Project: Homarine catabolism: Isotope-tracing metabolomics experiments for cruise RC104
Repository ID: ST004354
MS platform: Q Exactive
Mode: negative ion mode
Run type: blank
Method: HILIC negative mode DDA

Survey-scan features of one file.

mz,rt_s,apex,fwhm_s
151.0614,1050,1.5e4,38
205.0726,1050,1.4e4,44
176.0820,1050,1.4e4,18
196.0622,1050,1.4e4,8
292.8574,1050,1.3e4,24
162.0775,1050,1.2e4,43
178.0612,1051,2.0e4,21
261.8910,1051,1.5e4,46
122.0235,1051,1.3e4,15
212.1314,1052,3.5e4,51
139.9744,1054,1.2e4,8
61.1148,1056,8.4e4,12
324.8541,1056,2.0e4,5
188.0569,1056,1.6e4,65
125.8983,1056,1.6e4,28
211.2793,1057,4.7e4,14
61.0168,1057,3.3e4,12
212.0172,1059,3.4e4,30
121.0281,1059,3.0e4,21
176.0456,1059,1.3e4,37
61.1150,1061,8.7e4,14
142.0399,1061,1.6e4,13
132.0191,1061,1.5e4,13
128.0341,1061,1.5e4,9
94.9925,1061,1.3e4,22
164.0455,1063,3.1e4,38
149.9616,1063,2.6e4,66
262.9037,1063,1.3e4,9
131.0351,1064,1.0e5,30
147.0665,1064,6.0e4,30
166.0534,1064,5.0e4,282
114.0184,1064,3.4e4,79
228.0884,1064,1.8e4,10
147.0300,1064,1.6e4,15
158.0461,1064,1.6e4,23
172.9570,1064,1.3e4,50
176.0820,1064,1.3e4,10
225.0886,1064,1.2e4,57
256.8901,1065,7.6e4,454
93.0081,1065,4.8e4,30
146.0542,1065,1.4e4,51
200.9564,1065,1.3e4,25
135.0552,1067,2.7e4,15
203.0930,1067,1.6e4,13
193.0723,1067,1.4e4,25
96.0441,1067,1.4e4,23
137.0538,1067,1.3e4,33
76.0027,1067,1.2e4,7
212.0546,1068,7.2e4,14
121.0282,1068,2.5e4,14
241.8947,1068,2.4e4,30
191.0931,1068,1.7e4,49
212.3618,1069,1.3e4,24
98.9655,1070,7.7e4,18
164.9384,1070,6.0e4,182
236.9142,1070,2.1e4,30
76.9900,1072,5.1e4,187
102.0547,1072,4.9e4,170
288.8862,1072,1.9e4,25
327.8626,1072,1.8e4,61
212.0253,1073,1.8e4,123
179.0566,1075,1.8e4,21
149.0346,1075,1.6e4,34
61.1149,1076,9.6e4,16
212.8739,1076,5.4e4,14
211.2790,1076,5.2e4,14
61.0166,1076,3.3e4,13
95.9748,1076,1.2e4,48
150.9583,1077,3.2e4,171
208.9406,1077,2.0e4,30
135.0300,1077,1.7e4,12
119.0238,1078,3.9e4,30
98.0346,1078,2.2e4,9
203.0930,1078,1.6e4,6
94.0397,1078,1.4e4,60
117.0193,1080,2.0e4,14
191.0566,1080,1.9e4,13
76.0027,1080,1.5e4,16
156.0556,1080,1.5e4,10
126.0185,1080,1.4e4,15
169.0508,1080,1.3e4,9
98.9546,1081,8.2e4,7
132.8667,1081,2.7e4,5
106.9424,1081,2.3e4,17
206.1623,1081,1.5e4,45
93.0000,1081,1.2e4,5
277.8892,1082,2.0e4,39
282.9028,1082,1.4e4,23
142.0400,1082,1.3e4,23
283.8798,1084,1.7e4,29
107.9328,1084,1.5e4,61
216.9303,1084,1.4e4,8
322.8619,1085,3.1e4,24
121.0282,1085,2.9e4,13
294.8768,1085,2.4e4,18
380.8526,1085,1.8e4,73
105.9346,1088,2.6e4,170
344.8511,1088,1.5e4,13
121.0281,1089,2.9e4,5
131.0351,1090,8.8e4,6
205.0726,1090,1.4e4,18
162.0776,1090,1.2e4,6
227.9153,1092,2.4e4,11
204.9124,1092,2.0e4,42
237.1239,1092,1.6e4,16
150.9370,1092,1.3e4,119
141.0658,1093,1.5e4,19
117.0908,1094,1.3e4,8
212.0311,1094,1.2e4,10
284.2675,1094,1.2e4,62
146.9648,1095,4.4e4,236
121.0282,1095,2.9e4,10
95.9747,1095,1.4e4,28
61.1149,1096,7.0e4,17
211.2792,1096,4.1e4,22
125.8990,1096,1.5e4,21
236.9142,1098,2.1e4,32
254.9188,1099,1.5e4,33
220.9159,1099,1.4e4,7
245.9018,1099,1.3e4,10
98.9655,1100,8.6e4,60
141.0003,1100,7.1e4,22
198.9552,1100,1.3e4,6
214.9331,1101,4.8e4,212
206.9518,1101,2.7e4,162
162.0299,1103,1.4e4,11
61.1149,1104,7.8e4,10
202.9178,1104,1.5e4,25
412.8488,1104,1.5e4,31
61.0256,1106,1.6e4,20
173.9766,1107,1.4e4,29
212.0940,1108,8.7e4,16
238.9071,1108,1.5e4,14
128.0341,1108,1.4e4,19
196.9311,1108,1.3e4,35
221.1539,1110,1.5e4,28
123.0300,1110,1.3e4,16
131.0351,1111,9.0e4,14
165.0772,1111,2.2e4,14
116.0340,1111,2.0e4,13
185.0824,1111,1.9e4,54
200.0933,1111,1.7e4,45
200.0569,1111,1.5e4,18
224.9062,1111,1.5e4,28
305.8740,1111,1.3e4,17
255.9004,1112,2.3e4,39
115.0136,1112,1.7e4,29
126.0297,1112,1.6e4,24
142.0399,1112,1.3e4,29
303.8760,1112,1.2e4,26
171.1381,1113,1.8e4,42
285.8777,1113,1.7e4,30
157.0107,1113,1.7e4,14
206.9366,1113,1.4e4,25
72.0078,1113,1.4e4,26
212.0545,1115,8.0e4,36
183.0668,1115,1.6e4,10
176.0456,1115,1.3e4,18
141.0002,1116,6.7e4,9
139.0501,1116,3.0e4,12
178.0613,1116,2.7e4,19
205.0726,1116,1.9e4,14
156.9384,1116,1.8e4,30
296.8787,1116,1.5e4,35
208.9406,1116,1.3e4,13
121.0282,1118,3.4e4,24
61.0167,1118,2.9e4,10
76.0027,1118,2.6e4,15
142.9620,1118,2.5e4,15
85.0394,1118,2.1e4,17
199.1695,1118,1.7e4,36
176.0820,1118,1.7e4,13
203.0569,1118,1.6e4,13
230.1041,1118,1.4e4,21
84.0441,1118,1.3e4,14
61.0137,1119,1.4e4,21
174.9734,1119,1.3e4,65
160.9532,1120,1.4e4,39
172.9569,1120,1.4e4,25
125.8988,1120,1.3e4,13
212.0189,1123,3.0e4,14
135.0299,1123,2.0e4,10
67.0288,1123,1.7e4,27
92.0492,1124,4.2e4,253
143.0702,1124,1.5e4,40
61.0041,1124,1.2e4,19
203.9282,1125,2.2e4,69
327.8627,1125,1.9e4,46
347.8586,1125,1.7e4,38
92.9743,1125,1.5e4,8
208.9406,1125,1.4e4,18
244.9030,1126,4.1e4,40
212.1312,1126,3.8e4,35
274.8808,1126,1.8e4,21
61.1149,1128,8.1e4,22
189.9542,1128,1.4e4,74
261.8909,1129,2.0e4,75
61.0255,1129,1.7e4,46
160.9484,1129,1.4e4,38
212.0171,1131,3.7e4,63
232.8955,1131,3.6e4,18
211.2795,1132,4.4e4,21
176.0456,1132,1.7e4,14
141.0294,1132,1.6e4,20
202.9177,1132,1.6e4,15
253.9022,1133,4.0e4,9
212.1228,1133,1.8e4,112
158.0461,1133,1.7e4,38
219.0882,1133,1.4e4,9
305.8737,1133,1.3e4,9
412.8487,1133,1.2e4,22
223.9248,1134,1.8e4,27
211.9113,1134,1.3e4,10
250.9474,1136,1.6e4,58
388.8335,1137,2.1e4,34
171.0667,1138,9.4e4,23
150.0298,1138,4.0e4,12
173.0823,1138,3.6e4,12
184.0620,1138,2.9e4,31
228.0883,1138,2.7e4,16
61.0160,1138,2.5e4,6
176.0568,1138,1.8e4,18
149.0345,1138,1.7e4,38
293.1757,1138,1.6e4,116
97.0028,1138,1.3e4,12
199.1695,1138,1.3e4,11
61.1148,1139,7.8e4,6
61.9980,1139,2.7e4,57
172.9161,1139,2.7e4,121
294.8768,1139,2.7e4,47
134.9807,1139,2.5e4,59
297.8853,1139,1.9e4,30
117.0908,1139,1.7e4,42
171.1381,1139,1.5e4,38
125.8990,1139,1.4e4,19
61.0360,1141,2.7e4,23
156.9384,1141,2.0e4,20
177.0408,1141,1.3e4,47
262.9037,1141,1.2e4,14
61.0167,1142,3.1e4,19
93.0164,1142,1.9e4,29
98.9655,1143,6.2e4,107
61.1148,1145,6.7e4,5
285.8776,1145,2.1e4,81
190.9512,1145,1.6e4,24
206.9366,1146,1.7e4,10
238.8883,1147,2.9e4,119
107.0367,1147,2.0e4,74
143.0702,1147,1.7e4,46
158.0349,1147,1.4e4,17
163.0696,1147,1.3e4,15
61.1149,1148,7.8e4,5
164.0455,1148,3.3e4,25
120.0190,1148,2.7e4,16
255.9003,1148,2.3e4,15
224.9065,1148,1.7e4,23
157.0102,1148,1.6e4,9
152.0454,1150,6.2e4,6
140.0454,1150,5.9e4,16
76.9867,1150,5.1e4,12
96.0077,1150,4.9e4,22
161.0459,1150,4.9e4,9
84.0190,1150,3.8e4,16
94.0397,1150,2.1e4,20
203.0931,1150,2.1e4,27
115.0136,1150,1.9e4,11
319.8741,1150,1.8e4,13
79.0288,1150,1.7e4,17
274.8808,1150,1.4e4,16
83.0319,1150,1.3e4,17
252.8920,1151,3.3e4,13
121.0281,1151,3.0e4,10
135.0188,1151,1.8e4,33
176.0456,1151,1.6e4,17
258.8817,1151,1.3e4,9
84.0441,1151,1.3e4,48
183.0667,1151,1.2e4,10
314.8808,1152,3.7e4,19
66.0084,1155,7.5e4,6
90.0084,1155,4.7e4,6
118.0034,1155,1.7e4,43
162.0775,1155,1.7e4,35
158.0714,1155,1.3e4,17
131.0351,1157,1.1e5,10
135.0300,1157,3.0e4,12
174.9735,1157,1.3e4,8
117.0445,1157,1.3e4,13
141.0002,1158,6.7e4,85
133.0314,1158,2.3e4,32
327.8625,1158,1.8e4,72
338.8587,1158,1.3e4,8
294.9036,1158,1.2e4,12
206.1622,1159,1.6e4,21
212.1237,1160,1.8e4,17
282.9028,1160,1.4e4,21
293.1757,1160,1.4e4,77
131.0351,1162,8.0e4,5
237.1238,1162,1.4e4,28
221.1540,1162,1.2e4,8
61.1149,1163,8.5e4,16
211.2789,1163,4.3e4,16
252.8921,1163,3.2e4,5
121.0282,1163,3.0e4,11
236.9142,1163,2.4e4,42
61.9980,1163,2.3e4,18
61.0026,1163,1.6e4,23
344.8511,1163,1.5e4,20
296.8828,1164,2.1e4,40
158.9553,1164,1.7e4,27
125.0708,1164,1.3e4,9
61.0201,1165,1.3e4,18
107.9328,1165,1.3e4,8
254.9259,1168,2.0e4,37
156.9384,1168,1.7e4,37
93.0081,1170,7.8e4,21
158.0350,1170,1.8e4,13
160.9638,1170,1.7e4,26
172.0506,1170,1.7e4,14
199.0730,1170,1.3e4,13
288.8865,1171,2.1e4,22
380.8526,1171,1.8e4,63
412.8490,1171,1.3e4,9
286.8881,1172,2.3e4,42
157.0101,1172,2.0e4,21
241.8947,1172,1.9e4,26
61.1154,1172,1.7e4,13
198.9552,1172,1.4e4,19
160.9533,1174,2.0e4,13
147.0553,1174,1.6e4,21
185.0460,1174,1.5e4,14
214.9330,1175,5.0e4,48
234.9323,1175,1.7e4,17
254.9188,1175,1.6e4,97
199.0620,1175,1.3e4,37
155.0352,1175,1.3e4,9
61.0166,1177,3.6e4,19
294.8769,1177,2.5e4,7
277.8892,1177,1.7e4,68
116.0340,1177,1.7e4,47
173.1034,1177,1.2e4,30
117.0908,1177,1.8e4,16
99.0550,1177,1.6e4,33
304.8608,1177,1.4e4,16
106.0478,1177,1.4e4,24
72.0078,1177,1.3e4,29
261.8910,1179,1.8e4,17
224.9066,1179,1.7e4,22
328.9249,1179,1.3e4,16
135.0188,1180,2.0e4,17
121.0282,1181,3.1e4,12
162.0299,1184,1.9e4,86
85.0030,1184,1.6e4,22
143.9146,1184,1.5e4,8
123.0381,1184,1.4e4,36
344.8516,1184,1.2e4,7
202.0727,1187,4.6e4,38
237.1239,1187,1.4e4,7
182.0562,1187,1.2e4,16
169.0510,1188,1.8e4,47
312.9017,1188,1.8e4,18
199.1695,1188,1.6e4,25
153.0294,1188,1.4e4,53
61.0040,1188,1.3e4,68
171.0667,1190,7.8e4,33
190.9178,1190,5.4e4,69
104.0241,1190,2.7e4,25
149.0345,1190,2.0e4,40
168.0405,1190,1.6e4,16
380.8524,1190,1.5e4,37
168.0768,1190,1.4e4,8
93.0274,1190,1.3e4,21
220.0836,1190,1.3e4,8
241.0839,1190,1.2e4,8
61.1150,1191,9.8e4,9
264.8993,1191,2.0e4,21
185.0461,1191,1.7e4,29
122.0235,1191,1.6e4,34
243.0995,1191,1.5e4,33
157.0106,1191,1.3e4,24
88.0027,1191,1.2e4,24
84.0190,1192,3.2e4,19
151.0614,1192,3.0e4,11
61.0162,1192,2.6e4,9
183.0668,1192,1.8e4,36
119.0431,1192,1.2e4,18
137.0538,1194,2.2e4,53
297.8852,1194,2.1e4,40
141.0658,1194,1.8e4,87
215.0820,1194,1.8e4,74
158.9553,1194,1.6e4,30
164.0649,1194,1.6e4,21
232.0834,1194,1.4e4,28
83.0318,1194,1.4e4,21
176.9317,1194,1.3e4,38
212.0171,1195,3.4e4,70
133.0395,1196,6.3e4,22
164.0456,1196,5.1e4,16
161.0822,1196,2.6e4,18
210.0778,1196,2.5e4,12
176.0456,1196,2.4e4,11
